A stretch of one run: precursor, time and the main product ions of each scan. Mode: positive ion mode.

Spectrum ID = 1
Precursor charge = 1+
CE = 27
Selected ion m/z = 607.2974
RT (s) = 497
m/z (Th)  abundance
99.992    1
105.093   1
142.937   19
164.919   100
184.072   1
251.107   1
407.999   1
408.029   1
439.114   1
539.309   2

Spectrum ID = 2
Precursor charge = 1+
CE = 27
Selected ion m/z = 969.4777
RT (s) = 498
m/z (Th)  abundance
76.020    18
100.016   12
108.861   15
108.865   14
191.990   15
198.973   21
247.843   12
268.109   13
278.939   77
286.126   13
296.949   34
315.975   16
333.695   15
337.271   98
350.728   13
354.110   13
364.000   15
407.668   24
413.132   16
461.200   33
615.202   52
633.214   100
776.886   17
819.026   14

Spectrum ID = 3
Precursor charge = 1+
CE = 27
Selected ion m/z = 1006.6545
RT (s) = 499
m/z (Th)  abundance
169.856   11
219.173   15
267.176   14
293.773   12
321.132   53
377.194   41
406.725   13
406.809   16
406.838   14
415.174   36
469.184   38
471.237   23
487.192   76
525.246   29
527.298   27
543.256   20
563.225   32
581.311   19
599.320   48
635.243   100
653.256   54
675.351   26
691.307   23
713.634   13

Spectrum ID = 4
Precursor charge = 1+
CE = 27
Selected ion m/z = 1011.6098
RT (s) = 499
m/z (Th)  abundance
105.002   7
106.980   6
272.003   8
520.823   8
708.386   8
767.118   8
1011.609  100

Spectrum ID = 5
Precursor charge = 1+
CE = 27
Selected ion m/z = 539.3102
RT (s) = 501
m/z (Th)  abundance
142.938   100
156.112   1
407.776   1
411.249   1
539.313   1

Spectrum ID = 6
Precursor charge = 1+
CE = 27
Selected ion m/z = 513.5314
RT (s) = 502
m/z (Th)  abundance
228.230   9
256.261   96
284.292   100
312.323   7
513.532   33

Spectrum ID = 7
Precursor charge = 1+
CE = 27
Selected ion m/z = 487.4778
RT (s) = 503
m/z (Th)  abundance
148.840   1
148.853   1
255.230   3
256.233   10
256.261   6
257.236   11
257.265   13
258.239   5
258.268   12
259.271   6
276.278   1
487.478   100

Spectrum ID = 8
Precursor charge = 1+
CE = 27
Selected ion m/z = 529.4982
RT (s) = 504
m/z (Th)  abundance
89.059    1
186.777   1
200.199   1
244.225   4
245.229   4
248.111   1
248.869   1
255.230   4
256.233   2
257.265   1
272.256   4
273.260   5
283.260   3
284.264   4
300.287   3
301.291   3
311.292   2
312.296   5
393.248   1
447.055   1
467.461   3
529.498   100

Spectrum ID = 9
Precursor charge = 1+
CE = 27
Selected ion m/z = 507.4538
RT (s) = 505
m/z (Th)  abundance
133.085   2
137.062   2
207.100   7
208.103   4
256.261   35
257.265   31
295.816   2
343.381   2
348.387   2
379.852   2
406.829   2
406.931   2
507.454   100

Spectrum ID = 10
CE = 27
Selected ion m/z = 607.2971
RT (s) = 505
m/z (Th)  abundance
142.938   15
144.816   1
164.919   100
184.072   3
271.944   2
351.186   2
409.856   1
506.907   2
574.539   2

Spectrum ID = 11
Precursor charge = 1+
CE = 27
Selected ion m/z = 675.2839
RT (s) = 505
m/z (Th)  abundance
142.938   23
148.825   7
148.834   8
148.845   12
148.855   6
148.865   3
164.919   100
184.072   26
232.906   68
283.038   4
304.668   4
478.017   4
539.313   4
545.551   4
639.453   6
656.415   4

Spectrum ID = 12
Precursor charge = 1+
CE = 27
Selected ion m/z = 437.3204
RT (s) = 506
m/z (Th)  abundance
80.947    3
83.085    3
84.080    3
116.997   3
121.100   3
164.919   3
176.793   2
220.978   3
232.906   3
360.910   3
377.386   7
437.320   100

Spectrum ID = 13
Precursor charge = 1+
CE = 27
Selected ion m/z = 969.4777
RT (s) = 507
m/z (Th)  abundance
82.089    10
103.020   9
146.935   11
160.914   10
184.072   16
198.973   20
278.939   80
296.949   37
297.746   10
337.271   100
409.090   12
413.857   12
461.199   29
479.210   22
553.249   18
597.678   11
615.203   33
633.213   94
736.831   12
857.201   11
883.046   12
945.096   11
954.741   10
969.478   13

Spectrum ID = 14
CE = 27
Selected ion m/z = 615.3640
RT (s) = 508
m/z (Th)  abundance
89.059    1
91.054    5
133.100   66
147.079   12
149.095   2
153.090   2
195.098   27
235.129   7
303.227   4
317.206   4
321.239   2
333.201   14
335.217   100
358.202   2
359.203   2
597.445   4

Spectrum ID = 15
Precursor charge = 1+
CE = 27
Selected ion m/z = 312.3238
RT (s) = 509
m/z (Th)  abundance
89.059    1
102.091   1
116.106   1
209.116   1
210.119   1
238.114   1
239.147   1
312.323   100

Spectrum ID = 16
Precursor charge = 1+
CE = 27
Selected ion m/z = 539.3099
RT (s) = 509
m/z (Th)  abundance
142.937   100
228.231   3
338.339   2
363.241   1

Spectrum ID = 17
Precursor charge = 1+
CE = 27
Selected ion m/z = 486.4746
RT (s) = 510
m/z (Th)  abundance
228.230   6
229.234   9
230.237   4
255.230   3
256.233   6
256.261   4
257.236   4
257.265   8
258.268   4
283.261   3
284.264   7
285.267   6
486.475   100

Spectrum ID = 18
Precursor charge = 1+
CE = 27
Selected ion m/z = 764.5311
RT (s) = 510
m/z (Th)  abundance
84.946    3
84.950    2
184.072   1
337.234   1
338.236   1
764.531   100

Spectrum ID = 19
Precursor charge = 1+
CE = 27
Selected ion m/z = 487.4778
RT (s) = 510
m/z (Th)  abundance
228.231   4
229.234   8
230.237   6
231.240   2
255.230   1
256.233   4
256.261   2
257.236   5
257.265   6
258.239   2
258.268   4
259.271   2
283.261   1
284.264   5
285.267   7
286.270   4
487.478   100

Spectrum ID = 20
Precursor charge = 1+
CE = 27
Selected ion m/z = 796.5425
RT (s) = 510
m/z (Th)  abundance
86.096    4
124.999   2
146.981   2
184.072   100
185.075   3
613.475   31
737.465   8
796.541   6

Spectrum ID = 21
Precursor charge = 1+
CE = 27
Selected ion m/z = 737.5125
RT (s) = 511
m/z (Th)  abundance
81.945    3
81.948    1
84.071    1
92.897    1
209.837   1
254.126   1
267.075   1
294.875   2
337.233   1
344.760   1
353.968   1
357.200   1
406.498   1
410.117   1
465.216   1
613.438   1
725.623   1
737.512   100

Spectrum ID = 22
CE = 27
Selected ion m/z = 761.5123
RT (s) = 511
m/z (Th)  abundance
86.096    1
89.059    2
114.024   1
126.971   1
133.085   1
184.072   31
185.075   4
193.816   1
215.243   1
263.258   1
279.230   2
280.233   2
306.089   1
319.222   2
335.217   2
367.734   1
426.855   1
465.278   2
467.294   2
609.728   1
761.511   100

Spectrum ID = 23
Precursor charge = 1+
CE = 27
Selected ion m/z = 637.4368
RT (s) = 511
m/z (Th)  abundance
77.079    2
77.960    1
91.946    1
106.002   2
118.028   2
130.049   2
184.072   2
217.079   35
257.110   13
261.095   2
325.209   14
327.227   2
335.217   3
337.173   5
339.188   9
350.374   2
355.183   12
355.889   2
357.172   2
357.198   100
406.427   2
480.075   2
485.931   2
637.437   59

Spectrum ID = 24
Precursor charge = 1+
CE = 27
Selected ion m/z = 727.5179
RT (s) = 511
m/z (Th)  abundance
95.066    1
181.013   1
376.169   1
387.323   1
445.263   8
568.066   1
580.466   2
581.451   2
649.351   1
710.488   6
727.517   100

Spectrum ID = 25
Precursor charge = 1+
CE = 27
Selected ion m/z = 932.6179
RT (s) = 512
m/z (Th)  abundance
203.105   3
259.167   100
637.407   1
897.579   1

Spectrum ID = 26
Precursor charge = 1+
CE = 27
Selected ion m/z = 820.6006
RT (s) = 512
m/z (Th)  abundance
86.096    4
124.999   1
184.072   100
185.075   1
637.475   11
761.467   3
820.601   4

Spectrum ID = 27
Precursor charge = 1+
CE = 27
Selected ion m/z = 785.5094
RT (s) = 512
m/z (Th)  abundance
86.096    3
89.059    2
89.107    1
124.999   1
184.072   100
185.075   11
230.823   1
302.705   1
323.012   1
390.020   1
407.261   1
407.300   1
503.255   2
616.620   1
619.371   1
686.578   1
763.574   1
785.508   20

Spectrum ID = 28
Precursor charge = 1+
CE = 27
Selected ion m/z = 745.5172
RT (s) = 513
m/z (Th)  abundance
83.923    4
86.966    3
164.919   5
166.915   5
183.108   4
184.072   48
203.875   4
247.809   4
255.190   3
288.332   4
315.879   4
345.815   3
404.684   3
407.254   4
465.062   4
467.296   6
546.222   3
745.516   100

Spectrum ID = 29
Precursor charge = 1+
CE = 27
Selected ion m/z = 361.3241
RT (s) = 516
m/z (Th)  abundance
80.728    2
109.494   3
116.526   3
121.305   3
152.311   3
154.239   3
165.006   3
173.500   13
196.548   3
237.613   3
237.717   3
361.324   100

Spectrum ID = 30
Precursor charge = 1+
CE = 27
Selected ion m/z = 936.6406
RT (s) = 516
m/z (Th)  abundance
219.173   8
220.176   6
415.172   76
416.175   100
417.178   49
471.234   52
472.238   85
473.240   50
527.296   45
528.300   93
529.303   70
563.223   18
564.227   45
565.230   36
581.234   11
582.237   32
583.240   24
583.358   5
584.362   14
585.365   11
619.286   8
620.289   30
621.292   31
638.300   10
639.302   11
640.424   9
641.427   11
675.350   6
676.351   26
677.354   30
695.366   4
731.410   3
732.414   18
733.417   36
789.479   6
845.541   4

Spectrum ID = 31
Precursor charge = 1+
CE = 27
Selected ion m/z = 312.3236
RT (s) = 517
m/z (Th)  abundance
81.069    1
88.075    1
89.059    1
133.085   2
160.116   1
209.115   1
210.119   2
232.782   1
238.113   1
239.147   1
312.324   100

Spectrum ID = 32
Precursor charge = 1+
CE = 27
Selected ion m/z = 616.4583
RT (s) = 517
m/z (Th)  abundance
81.033    3
89.059    3
91.054    4
105.069   3
133.100   100
134.104   32
147.079   14
148.082   6
148.827   5
148.839   4
148.848   7
148.859   4
153.089   5
159.862   2
235.128   6
282.228   2
322.242   5
327.250   5
333.201   8
334.204   8
335.216   21
336.220   23
410.109   2
505.855   2
616.458   98

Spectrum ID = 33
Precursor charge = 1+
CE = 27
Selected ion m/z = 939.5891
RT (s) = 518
m/z (Th)  abundance
661.402   2
939.589   100

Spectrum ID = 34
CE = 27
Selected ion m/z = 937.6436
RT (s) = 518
m/z (Th)  abundance
219.173   13
220.176   8
415.172   52
416.175   100
417.178   87
418.180   32
471.235   33
472.238   72
473.240   79
474.243   31
527.297   30
528.300   71
529.303   99
530.305   56
563.225   8
564.227   27
565.229   50
566.233   32
582.237   19
583.240   36
584.242   22
584.360   10
585.366   13
586.367   10
620.289   18
621.292   40
622.293   24
639.306   11
640.305   13
641.429   8
676.351   12
677.355   35
678.357   32
733.417   25
734.420   37
790.481   8

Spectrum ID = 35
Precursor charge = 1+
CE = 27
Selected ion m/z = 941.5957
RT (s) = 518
m/z (Th)  abundance
136.006   1
151.008   1
219.172   1
293.091   1
333.019   1
336.260   1
337.270   2
338.275   1
663.408   1
941.595   100

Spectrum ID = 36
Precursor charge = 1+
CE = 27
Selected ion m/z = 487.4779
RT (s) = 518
m/z (Th)  abundance
201.203   1
212.778   1
221.079   1
228.230   5
229.234   9
230.237   7
231.240   2
255.230   1
256.233   3
256.261   2
257.236   3
257.264   4
258.239   2
258.268   4
259.270   1
283.261   1
284.264   5
285.268   8
286.270   5
406.278   1
445.364   1
487.478   100

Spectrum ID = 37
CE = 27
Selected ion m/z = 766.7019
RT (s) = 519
m/z (Th)  abundance
393.350   1
411.359   3
429.369   100
654.334   4
693.371   2
711.382   5

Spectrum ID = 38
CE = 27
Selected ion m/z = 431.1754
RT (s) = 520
m/z (Th)  abundance
431.106   1
431.176   100
431.246   1

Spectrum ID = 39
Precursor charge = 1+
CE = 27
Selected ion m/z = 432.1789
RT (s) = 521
m/z (Th)  abundance
432.109   1
432.123   1
432.179   100
432.248   1

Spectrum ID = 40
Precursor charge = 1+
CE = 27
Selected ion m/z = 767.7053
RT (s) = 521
m/z (Th)  abundance
87.043    1
89.059    2
133.085   3
149.095   1
249.110   1
323.193   2
369.235   1
393.348   1
394.353   2
411.360   2
412.363   3
429.343   1
429.369   82
430.346   2
430.373   100
431.176   5
557.418   2
599.276   2
654.337   1
655.340   6
694.375   2
712.386   10

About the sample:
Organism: Helicoverpa armigera
MS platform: Thermo Fusion Tribrid Orbitrap
Medium: artificial diet
Method: positive mode
Material: whole larvae
Time: late response (48 h)
Treatment: artificial diet (control)
This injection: sample source: Late
Data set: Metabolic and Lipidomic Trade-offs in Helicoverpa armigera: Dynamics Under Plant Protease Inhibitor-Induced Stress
